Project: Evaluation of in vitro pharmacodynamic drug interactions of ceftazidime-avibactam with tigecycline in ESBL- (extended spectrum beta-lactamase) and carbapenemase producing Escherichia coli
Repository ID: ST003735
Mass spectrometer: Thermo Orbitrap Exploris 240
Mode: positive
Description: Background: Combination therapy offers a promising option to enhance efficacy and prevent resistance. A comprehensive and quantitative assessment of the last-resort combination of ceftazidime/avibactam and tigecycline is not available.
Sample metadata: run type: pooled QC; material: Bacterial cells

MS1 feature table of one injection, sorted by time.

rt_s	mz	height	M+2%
118	584.3643	5.1e6	-
118	510.3278	1.7e6	-
118	681.4166	9.4e5	-
118	201.1595	7.6e5	-
118	175.0864	7.4e5	-
119	244.2018	5.1e5	-
120	473.2962	1.0e6	-
120	587.3837	9.3e5	-
120	472.2478	6.4e5	-
120	251.1570	6.3e5	-
121	409.2441	6.5e5	-
121	586.4162	5.8e5	-
121	231.1768	5.0e5	-
122	440.1810	1.4e6	-
122	371.2071	6.7e5	-
122	675.4637	6.1e5	-
123	273.1264	1.4e6	-
123	226.1184	1.1e6	-
123	298.1757	1.1e6	-
123	339.1660	9.4e5	-
123	97.0759	6.4e5	-
123	231.1621	5.9e5	-
123	86.0639	5.0e5	-
124	671.4691	4.4e6	7
124	659.4692	4.2e6	8
124	323.1386	1.7e6	-
124	606.3865	6.9e5	-
125	588.4321	5.7e6	7
125	719.4689	1.3e6	-
125	251.1431	9.2e5	-
125	326.2433	8.5e5	-
125	216.1421	5.9e5	-
126	574.4168	4.7e6	8
126	709.4822	3.2e6	10
126	382.2098	2.9e6	-
126	165.1020	1.4e6	-
126	443.2495	6.7e5	-
126	86.0641	6.6e5	-
126	305.1703	6.2e5	-
126	76.3894	6.2e5	-
126	303.1546	5.9e5	-
127	366.2358	3.5e6	-
127	345.2512	3.0e6	-
127	86.0947	2.6e6	-
127	293.1128	2.3e6	-
127	314.1708	1.3e6	-
127	725.4562	8.3e5	-
127	346.1429	7.2e5	-
127	679.4370	6.0e5	-
127	608.4007	5.3e5	-
127	585.4325	5.2e5	-
128	185.1646	2.8e6	-
128	344.2648	2.0e6	-
128	247.1109	7.9e5	-
128	723.4405	5.8e5	-
128	302.2070	5.7e5	-
129	212.1028	1.2e6	-
129	344.1674	5.8e5	-
129	707.4666	1.2e6	-
129	374.2282	1.1e6	-
129	277.1213	1.1e6	-
129	470.2968	9.7e5	-
129	269.1857	9.0e5	-
130	70.0638	2.3e6	-
130	622.4162	1.6e6	-
130	365.2065	5.7e5	-
130	85.5601	5.0e5	-
131	392.1813	2.7e6	-
131	592.3809	1.8e6	-
131	364.2203	1.4e6	-
131	419.1808	1.1e6	-
131	380.1943	1.1e6	-
131	231.1777	8.8e5	-
131	705.4513	7.2e5	-
132	72.0806	2.2e6	-
132	343.2357	2.0e6	-
132	102.1024	1.3e6	-
132	279.1581	5.6e5	-
132	463.2180	5.1e5	-
133	657.4535	2.8e6	-
133	211.1439	1.7e6	-
133	70.0650	1.2e6	-
133	183.1490	1.1e6	-
133	170.0810	1.0e6	-
133	369.2130	8.9e5	-
133	279.1337	8.2e5	-
133	228.4186	6.0e5	-
133	85.5602	5.2e5	-
134	306.1444	1.4e6	-
134	456.2338	1.0e6	-
134	231.1768	7.6e5	-
134	712.4109	7.1e5	-
134	342.2561	6.1e5	-
134	593.3844	5.9e5	-
134	409.2523	5.1e5	-
135	136.0616	4.6e6	-
135	342.2246	1.8e6	-
135	570.3852	1.4e6	-
135	231.1623	1.2e6	-
135	120.0804	9.6e5	-
135	120.0781	6.2e5	-
136	289.1543	4.0e6	-
136	120.0807	2.1e6	-
136	342.2273	1.5e6	-
136	649.3435	1.4e6	-
136	271.1650	1.2e6	-
136	219.0796	1.2e6	-
136	229.1466	7.1e5	-
136	557.3330	6.4e5	-
136	280.1674	6.3e5	-
136	123.0915	5.9e5	-
136	523.3485	5.2e5	-
136	188.1280	5.2e5	-
137	669.4534	3.6e6	-
137	408.2490	1.8e6	-
137	482.2966	1.5e6	-
137	601.3433	1.4e6	-
137	410.1707	1.0e6	-
137	215.1024	7.8e5	-
137	647.3752	5.2e5	-
138	768.5216	9.1e5	-
138	289.1391	8.7e5	-
138	780.5216	6.4e5	-
138	171.0763	5.0e5	-
139	300.1550	1.6e6	-
139	514.3228	1.6e6	-
139	135.0915	7.9e5	-
139	362.2104	5.4e5	-
140	599.3275	5.9e5	-
141	377.1451	1.1e6	-
141	539.2856	5.4e5	-
142	505.3014	5.3e6	6
142	139.0500	2.6e6	-
142	677.4340	9.1e5	-
142	378.2382	8.2e5	-
143	449.2727	9.3e5	-
143	337.2230	8.9e5	-
143	553.2285	6.1e5	-
143	408.2601	5.1e5	-
144	544.3334	1.3e6	-
144	231.1627	1.0e6	-
144	505.2287	6.0e5	-
144	374.1707	5.7e5	-
144	356.2652	5.1e5	-
145	99.0915	4.4e6	-
145	277.1177	2.8e6	-
145	754.5056	1.6e6	-
145	621.3229	7.1e5	-
145	87.0996	6.6e5	-
146	245.1766	2.9e6	-
146	306.1080	2.4e6	-
146	245.1742	1.4e6	-
146	288.0975	1.3e6	-
146	521.2962	1.2e6	-
146	604.3331	9.8e5	-
146	245.1988	8.5e5	-
146	245.2367	7.7e5	-
146	658.3994	7.6e5	-
146	303.1909	6.9e5	-
146	618.3486	5.9e5	-
146	355.1761	5.2e5	-
147	615.3587	4.9e6	8
147	550.2863	2.3e6	-
147	251.1431	1.2e6	-
147	360.1938	1.1e6	-
147	698.3950	7.9e5	-
147	268.1037	7.2e5	-
148	572.4008	3.8e6	-
148	376.2227	3.0e6	-
148	305.1492	1.5e6	-
148	61.2968	1.1e6	-
148	209.1283	1.1e6	-
148	576.3957	8.8e5	-
148	525.3752	7.8e5	-
148	228.4163	7.3e5	-
148	490.3677	5.7e5	-
149	199.1803	1.8e6	-
149	537.3750	1.1e6	-
149	323.1386	8.7e5	-
149	397.2443	5.5e5	-
149	511.3596	5.4e5	-
150	245.1791	4.3e6	-
150	246.1830	3.7e6	-
150	657.3959	1.6e6	-
150	360.2125	1.5e6	-
150	358.2081	1.2e6	-
150	245.2013	7.4e5	-
150	245.1667	6.3e5	-
150	426.3071	5.1e5	-
151	489.3640	1.8e6	-
151	245.1964	1.2e6	-
151	377.2261	6.9e5	-
151	229.1471	6.7e5	-
151	153.1021	5.4e5	-
152	560.4010	2.3e6	-
152	118.1225	1.6e6	-
152	558.3855	1.6e6	-
152	574.4169	1.6e6	-
152	461.2729	1.4e6	-
152	392.1925	1.4e6	-
152	562.3803	7.5e5	-
152	590.3541	6.9e5	-
152	435.2576	5.0e5	-
153	414.2790	4.4e6	-
153	245.1921	2.9e6	-
153	580.3818	9.1e5	-
153	477.2467	7.7e5	-
153	89.0418	7.4e5	-
153	245.1349	7.1e5	-
153	229.1608	5.5e5	-
153	475.3484	5.0e5	-
154	740.4903	1.9e6	-
154	566.3653	1.2e6	-
155	268.1289	2.9e6	-
155	116.0704	3.9e6	-
155	252.1473	3.0e6	-
155	227.1389	2.7e6	-
155	251.1408	1.5e6	-
155	641.4222	9.6e5	-
155	715.4223	9.3e5	-
155	415.2822	6.4e5	-
156	306.1082	1.2e6	-
156	468.2447	9.4e5	-
156	741.4937	8.8e5	-
156	258.1444	7.4e5	-
156	498.3281	6.8e5	-
156	451.2313	5.2e5	-
156	186.1024	4.9e5	-
157	137.0456	5.0e6	-
157	251.1567	1.6e6	-
157	94.0650	7.1e5	-
157	231.1582	4.9e5	-
158	228.1706	1.2e6	-
158	229.1474	7.2e5	-
158	87.0996	6.3e5	-
158	288.0975	5.7e5	-
159	766.5057	2.6e6	-
159	183.1126	1.6e6	-
159	70.0650	1.5e6	-
159	366.1786	9.9e5	-
160	578.3653	3.8e6	-
160	287.1598	1.8e6	-
160	328.2088	1.1e6	-
160	385.2805	7.9e5	-
160	328.2037	7.0e5	-
161	255.1699	8.7e5	-
162	293.1128	2.8e6	-
162	70.0638	2.4e6	-
162	329.2199	1.9e6	-
162	251.1384	8.3e5	-
162	259.1108	8.1e5	-
162	169.1333	7.7e5	-
162	677.4196	5.4e5	-
163	229.1181	5.3e6	-
163	457.2287	2.0e6	-
163	405.1653	7.0e5	-
164	300.1550	1.5e6	-
164	251.1417	1.4e6	-
164	579.3687	1.3e6	-
164	659.4325	6.7e5	-
164	619.3073	5.2e5	-
164	798.4588	5.0e5	-
165	643.4378	3.2e6	-
165	328.2333	1.7e6	-
165	328.2099	1.7e6	-
165	281.1763	6.8e5	-
165	121.0758	6.3e5	-
165	627.3700	5.9e5	-
166	521.2235	9.9e5	-
166	229.1472	9.3e5	-
166	254.1170	8.5e5	-
166	557.3730	7.4e5	-
166	81.0333	5.8e5	-
166	530.3175	5.1e5	-
167	326.1706	1.3e6	-
167	245.1494	1.2e6	-
167	166.0721	1.0e6	-
167	403.1527	5.4e5	-
168	120.0805	7.8e5	-
168	653.3854	6.2e5	-
168	370.1686	1.3e6	-
168	280.1673	7.0e5	-
168	180.1493	5.6e5	-
169	360.1951	5.2e6	-
169	325.1754	1.3e6	16
169	61.0395	1.2e6	-
169	539.3180	1.1e6	-
169	578.3179	7.2e5	-
169	687.4092	6.4e5	-
169	594.3851	6.0e5	-
170	166.0861	1.8e6	-
170	231.1621	1.3e6	-
170	251.0949	5.0e5	-
171	328.2126	1.1e6	-
171	749.4063	1.0e6	-
171	120.0806	1.0e6	-
171	647.3273	6.4e5	-
172	247.1188	1.7e6	-
172	156.1129	1.1e6	-
172	124.0391	1.1e6	-
172	361.1984	9.1e5	-
173	306.1081	1.8e6	-
173	288.0976	7.1e5	-
174	272.1389	7.5e5	-
175	558.3276	1.9e6	-
175	562.3338	5.4e5	-
176	251.1432	1.5e6	-
176	70.0650	1.3e6	-
176	699.3909	8.5e5	-
176	741.4282	8.0e5	-
176	164.0704	5.8e5	-
176	554.2811	5.3e5	-
176	394.1791	5.0e5	-
177	721.3868	1.3e6	-
178	116.0704	4.0e6	-
178	721.4484	7.7e5	-
178	358.1429	6.5e5	-
179	350.2071	4.9e6	-
179	70.0650	1.3e6	-
179	85.0758	1.1e6	-
179	265.1443	7.3e5	-
179	719.4327	6.1e5	-
180	240.1017	5.2e6	-
180	644.3756	1.9e6	8
180	701.4071	1.0e6	-
180	735.3911	9.8e5	-
180	580.3700	9.6e5	-
180	265.1454	9.4e5	-
180	493.2267	5.3e5	-
180	529.2416	5.3e5	-
181	521.1729	8.1e5	-
181	362.2106	8.1e5	-
181	607.3805	7.3e5	-
181	120.0807	2.0e6	-
181	658.3785	8.0e5	-
181	624.3964	7.6e5	-
182	261.0901	3.2e6	6
182	445.3017	2.1e6	-
182	622.3800	1.8e6	-
182	378.2133	1.1e6	-
182	235.1439	8.4e5	-
182	209.1283	7.6e5	-
182	245.1282	7.2e5	-
182	189.1021	6.7e5	-
182	787.4589	5.9e5	-
182	266.1517	5.7e5	-
182	266.1510	5.2e5	-
183	116.0704	4.1e6	-
183	285.1342	3.2e6	-
183	385.2806	5.2e5	-
183	656.3654	5.0e5	-
184	265.1468	8.8e5	-
184	513.2675	7.6e5	-
184	416.2151	7.3e5	-
184	231.1584	6.8e5	-
184	489.2370	5.2e5	-
185	525.2701	2.1e6	-
185	229.1476	1.1e6	-
185	556.3333	9.7e5	-
187	396.1948	1.6e6	-
188	287.1710	3.5e6	-
188	227.1251	5.8e5	-
189	70.0650	1.4e6	-
189	342.2132	1.3e6	-
189	320.1635	7.2e5	-
190	104.0526	7.9e5	-
192	70.0650	1.5e6	-
192	542.3541	5.6e5	-
193	229.1477	1.5e6	-
193	415.2547	1.4e6	-
193	229.1477	1.0e6	-
194	429.2816	1.1e6	-
194	357.1654	9.7e5	-
195	315.2103	1.1e6	-
196	619.3439	8.9e5	-
196	272.1390	5.0e5	-
197	313.1543	9.5e5	-
198	120.0806	5.9e5	-
199	556.3697	2.9e6	-
199	305.1491	1.7e6	-
199	346.2333	1.6e6	-
199	249.0901	1.1e6	-
199	641.4222	9.7e5	-
199	227.1752	7.6e5	-
199	487.3121	7.2e5	-
200	185.1283	1.2e6	-
200	229.1641	5.5e5	-
200	479.2525	5.4e5	-
202	186.0871	1.8e6	-
202	414.2790	6.5e5	-
202	655.4379	5.4e5	-
203	116.0704	5.4e6	-
203	578.3545	1.5e6	-
203	558.3856	5.5e5	-
204	417.2162	9.3e5	-
204	584.3215	7.5e5	-
205	643.4379	3.0e6	12
206	445.3016	1.0e6	-
206	726.3692	8.4e5	-
207	297.1264	5.7e6	-
